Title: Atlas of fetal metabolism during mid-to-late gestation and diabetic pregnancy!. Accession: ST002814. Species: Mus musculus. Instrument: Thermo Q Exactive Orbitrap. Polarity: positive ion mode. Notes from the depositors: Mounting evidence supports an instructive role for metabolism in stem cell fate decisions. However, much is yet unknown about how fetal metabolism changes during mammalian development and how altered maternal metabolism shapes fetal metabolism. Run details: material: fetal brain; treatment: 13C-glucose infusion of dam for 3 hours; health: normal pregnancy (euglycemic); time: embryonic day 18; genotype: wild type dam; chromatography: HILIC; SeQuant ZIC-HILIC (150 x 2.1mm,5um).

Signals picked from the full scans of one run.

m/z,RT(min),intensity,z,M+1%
192.065,6.69,5.1e4,-,-
212.054,6.69,4.0e4,-,-
344.089,6.69,3.5e4,-,-
209.077,6.69,3.4e4,-,-
351.158,6.69,3.3e4,-,-
184.090,6.69,2.8e4,-,-
165.076,6.69,2.6e4,-,-
272.133,6.69,2.0e4,-,-
487.213,6.69,2.0e4,-,-
210.097,6.69,2.0e4,-,-
360.139,6.69,1.9e4,-,-
192.086,6.69,1.9e4,-,-
190.034,6.69,1.7e4,-,-
371.099,6.69,1.6e4,-,-
226.108,6.69,1.4e4,-,-
203.074,6.69,1.2e4,-,-
214.032,6.69,1.2e4,-,-
198.112,6.69,1.2e4,-,-
211.088,6.74,9.6e4,-,-
440.205,6.74,7.8e4,-,-
200.113,6.74,7.1e4,-,-
190.082,6.74,4.5e4,-,-
221.042,6.74,4.2e4,-,-
212.073,6.74,3.4e4,-,-
212.116,6.74,3.3e4,-,-
208.078,6.74,3.2e4,-,-
230.027,6.74,3.1e4,-,-
203.015,6.74,2.8e4,-,-
236.112,6.74,2.0e4,-,-
212.177,6.79,1.7e5,-,-
406.131,6.79,1.5e5,-,-
212.059,6.79,1.4e5,-,-
301.142,6.79,1.1e5,-,-
302.144,6.79,6.6e4,-,-
212.108,6.79,6.0e4,-,-
189.106,6.79,5.4e4,-,-
252.107,6.79,5.1e4,-,-
159.051,6.79,3.9e4,-,-
311.108,6.79,3.3e4,-,-
372.083,6.79,3.3e4,-,-
200.103,6.79,3.2e4,-,-
441.154,6.79,2.9e4,-,-
332.074,6.79,2.6e4,-,-
323.998,6.79,2.4e4,-,-
138.599,6.79,2.4e4,-,-
252.048,6.79,2.0e4,-,-
401.176,6.79,1.9e4,-,-
393.025,6.79,1.6e4,-,-
292.102,6.84,1.5e5,-,-
205.118,6.84,1.3e5,-,-
314.084,6.84,1.2e5,-,-
233.063,6.84,1.2e5,1,24
120.083,6.84,1.0e5,-,-
174.076,6.84,1.0e5,-,-
164.029,6.84,9.8e4,-,-
193.094,6.84,9.3e4,-,-
348.068,6.84,7.6e4,-,-
282.118,6.84,7.4e4,-,-
213.085,6.84,7.1e4,-,-
308.090,6.84,6.9e4,-,-
86.061,6.84,6.5e4,-,-
219.097,6.84,5.7e4,-,-
173.092,6.84,5.6e4,-,-
543.182,6.84,5.0e4,-,-
411.160,6.84,4.8e4,-,-
260.171,6.84,4.7e4,-,-
146.165,6.84,4.6e4,-,-
503.207,6.84,4.5e4,-,-
120.049,6.84,4.5e4,-,-
102.128,6.84,4.4e4,-,-
89.108,6.84,4.3e4,-,-
111.056,6.84,4.1e4,-,-
187.107,6.84,3.7e4,-,-
192.159,6.84,3.4e4,-,-
345.168,6.84,3.2e4,-,-
304.099,6.84,3.2e4,-,-
252.144,6.84,3.1e4,-,-
422.105,6.84,2.7e4,-,-
382.200,6.84,2.5e4,-,-
193.082,6.84,1.9e4,-,-
152.128,6.84,1.7e4,-,-
348.947,6.84,1.7e4,-,-
317.154,6.84,1.6e4,-,-
279.047,6.89,1.4e5,-,-
358.196,6.89,1.3e5,1,17
188.103,6.89,1.2e5,-,-
198.043,6.89,9.8e4,-,-
290.134,6.89,8.0e4,-,-
392.120,6.89,7.4e4,-,-
401.213,6.89,7.3e4,-,-
219.047,6.89,6.6e4,-,-
232.042,6.89,5.3e4,-,-
380.151,6.89,5.0e4,-,-
313.123,6.89,5.0e4,-,-
396.128,6.89,4.6e4,-,-
236.073,6.89,4.5e4,-,-
346.124,6.89,4.3e4,-,-
250.085,6.89,4.1e4,-,-
84.045,6.89,4.0e4,-,-
197.007,6.89,3.4e4,-,-
402.190,6.89,3.0e4,-,-
123.055,6.89,3.0e4,-,-
245.113,6.89,2.8e4,-,-
322.073,6.89,2.4e4,-,-
231.097,6.89,2.3e4,-,-
330.072,6.89,1.4e4,-,-
120.061,6.95,1.9e5,-,-
120.069,6.95,1.5e5,-,-
266.122,6.95,1.0e5,-,-
189.087,6.95,9.6e4,-,-
302.134,6.95,9.3e4,-,-
474.160,6.95,9.1e4,-,-
120.047,6.95,8.7e4,-,-
120.075,6.95,4.7e4,-,-
218.150,6.95,2.0e4,-,-
104.107,7.00,1.8e5,-,-
223.081,7.00,1.3e5,-,-
247.140,7.00,1.3e5,-,-
385.153,7.00,1.1e5,-,-
219.134,7.00,1.0e5,-,-
328.113,7.00,8.9e4,-,-
486.220,7.05,1.9e5,-,-
283.109,7.05,1.6e5,-,-
343.153,7.05,1.6e5,1,18
86.096,7.05,1.2e5,-,-
231.145,7.05,1.0e5,-,-
71.073,7.10,7.2e4,-,-
258.004,7.16,1.8e5,-,-
115.050,7.21,8.8e4,-,-
715.125,7.31,1.8e5,-,-
250.931,7.31,8.9e4,-,-
257.080,7.36,1.8e5,-,-
252.034,7.36,1.7e5,-,-
263.259,7.36,1.4e5,-,-
520.086,7.41,1.1e5,-,-
768.120,7.41,1.1e5,-,-
72.055,7.41,9.3e4,-,-
258.075,7.46,1.5e5,-,-
126.005,7.46,1.4e5,-,-
397.104,7.46,1.0e5,-,-
73.790,7.52,8.7e4,-,-
177.039,7.57,1.8e5,-,-
189.123,7.57,1.2e5,-,-
367.149,7.57,9.1e4,-,-
170.058,7.57,6.1e4,-,-
358.163,7.62,1.7e5,-,-
190.118,7.62,1.7e5,-,-
123.055,7.62,1.6e5,-,-
130.066,7.62,1.2e5,-,-
170.092,7.62,1.1e5,-,-
473.119,7.67,1.4e5,-,-
192.050,7.67,1.4e5,-,-
683.133,7.67,9.4e4,-,-
282.279,7.67,9.2e4,-,-
161.128,7.67,6.9e4,-,-
230.140,7.67,6.2e4,-,-
194.066,7.67,5.5e4,-,-
110.072,7.72,1.8e5,-,-
147.102,7.72,1.7e5,-,-
250.139,7.72,1.2e5,-,-
229.085,7.72,1.0e5,-,-
106.088,7.72,7.0e4,-,-
212.013,7.72,6.7e4,-,-
231.064,7.72,6.3e4,-,-
104.076,7.78,9.6e4,-,-
308.030,7.78,7.7e4,-,-
361.182,7.78,6.5e4,-,-
106.106,7.78,5.8e4,-,-
342.201,7.78,5.6e4,-,-
266.123,7.78,5.6e4,-,-
276.195,7.78,4.5e4,-,-
227.113,7.82,1.8e5,-,-
616.171,7.82,1.3e5,-,-
615.173,7.82,1.3e5,-,-
273.074,7.82,9.9e4,-,-
293.134,7.82,8.6e4,-,-
309.128,7.82,6.9e4,-,-
648.159,7.82,6.0e4,-,-
209.140,7.82,5.9e4,-,-
362.131,7.82,5.1e4,-,-
111.055,7.82,4.2e4,-,-
213.093,7.82,3.9e4,-,-
523.146,7.87,1.6e5,1,45
105.102,7.87,1.5e5,-,-
105.086,7.87,1.2e5,-,-
106.107,7.87,1.1e5,-,-
431.118,7.87,1.1e5,-,-
106.090,7.87,9.6e4,-,-
308.236,7.87,9.4e4,-,-
319.126,7.87,7.4e4,-,-
330.142,7.87,3.9e4,-,-
76.021,7.87,3.9e4,-,-
198.052,7.92,1.6e5,-,-
238.045,7.92,1.1e5,-,-
148.085,7.92,8.2e4,-,-
294.094,7.92,6.8e4,-,-
427.150,7.92,4.8e4,-,-
80.050,7.92,3.9e4,-,-
287.136,7.97,1.2e5,-,-
105.063,7.97,1.1e5,-,-
